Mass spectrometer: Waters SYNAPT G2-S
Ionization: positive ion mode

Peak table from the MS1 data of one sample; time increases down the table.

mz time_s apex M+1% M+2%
343.317 786 3.1e2 - -
945.723 786 2.4e2 - -
187.146 789 3.3e2 - -
925.699 789 3.0e2 - -
508.307 789 3.0e2 - -
772.606 789 3.0e2 - -
383.317 789 2.9e2 - -
890.578 789 2.5e2 - -
816.608 791 3.5e2 - -
424.370 791 3.5e2 - -
628.908 791 3.3e2 - -
818.605 791 3.3e2 - -
270.234 791 3.2e2 - -
287.241 791 3.2e2 - -
736.617 791 3.0e2 - -
403.326 793 3.7e2 - -
343.232 793 3.3e2 - -
370.360 793 3.1e2 - -
749.520 793 3.0e2 - -
833.617 795 3.6e2 - -
443.343 795 3.6e2 - -
911.511 795 2.6e2 - -
628.956 797 3.7e2 - -
689.507 797 3.2e2 - -
455.349 799 3.6e2 - -
337.278 799 3.6e2 - -
368.429 799 2.7e2 - -
867.538 799 2.7e2 - -
899.696 799 2.5e2 - -
566.321 803 3.5e2 - -
900.524 803 2.3e2 - -
787.622 803 2.0e2 - -
793.595 805 3.2e2 - -
628.319 805 2.8e2 - -
574.565 807 3.7e2 - -
483.373 809 3.7e2 - -
854.589 809 3.6e2 - -
151.099 811 3.6e2 - -
340.300 811 3.3e2 - -
549.421 811 3.0e2 - -
425.379 811 2.7e2 - -
628.673 814 3.5e2 - -
861.559 814 3.2e2 - -
642.516 814 3.0e2 - -
893.556 814 2.7e2 - -
791.575 814 2.6e2 - -
628.134 814 2.6e2 - -
843.618 816 3.3e2 - -
627.713 816 3.3e2 - -
550.499 816 3.0e2 - -
951.530 816 2.9e2 - -
628.831 818 3.6e2 - -
171.152 818 3.0e2 - -
624.511 820 3.7e2 - -
338.345 820 3.5e2 - -
523.478 820 3.3e2 - -
909.614 820 3.3e2 - -
399.333 820 3.2e2 - -
943.712 820 2.6e2 - -
910.627 822 3.5e2 - -
628.368 822 3.1e2 - -
834.608 822 3.0e2 - -
427.311 822 2.4e2 - -
833.618 828 3.6e2 - -
639.535 828 2.9e2 - -
833.605 830 3.6e2 - -
597.498 832 3.7e2 - -
483.374 834 2.7e2 - -
663.325 836 3.7e2 - -
883.708 836 3.7e2 - -
806.562 836 3.4e2 - -
925.718 838 3.5e2 - -
629.501 838 2.9e2 - -
643.534 838 2.5e2 - -
603.472 841 3.2e2 - -
912.744 841 3.0e2 - -
357.279 841 2.7e2 - -
641.521 843 2.9e2 - -
927.722 845 3.6e2 - -
913.752 845 3.6e2 - -
910.508 845 2.8e2 - -
628.827 847 3.7e2 - -
698.600 847 3.7e2 - -
783.623 847 3.4e2 - -
548.547 847 3.4e2 - -
856.520 847 3.2e2 - -
628.221 847 3.0e2 - -
600.485 847 2.6e2 - -
872.548 847 2.6e2 - -
607.498 849 3.6e2 - -
519.411 849 3.4e2 - -
604.607 849 3.3e2 - -
795.697 849 3.1e2 - -
271.245 849 2.8e2 - -
952.826 849 2.8e2 - -
588.515 849 2.6e2 - -
961.786 849 2.5e2 - -
870.601 851 3.5e2 - -
170.131 851 3.0e2 - -
867.552 851 3.0e2 - -
597.492 851 2.3e2 - -
880.518 855 3.6e2 - -
633.514 855 3.6e2 - -
628.438 855 3.1e2 - -
728.611 855 3.1e2 - -
710.599 855 2.9e2 - -
798.548 855 2.6e2 - -
738.632 857 3.7e2 - -
628.680 857 3.6e2 - -
820.615 857 3.6e2 - -
886.728 857 3.5e2 - -
857.528 857 3.4e2 - -
794.685 857 3.3e2 - -
839.643 857 3.2e2 - -
813.627 857 3.1e2 - -
819.610 857 2.5e2 - -
169.969 863 2.9e2 - -
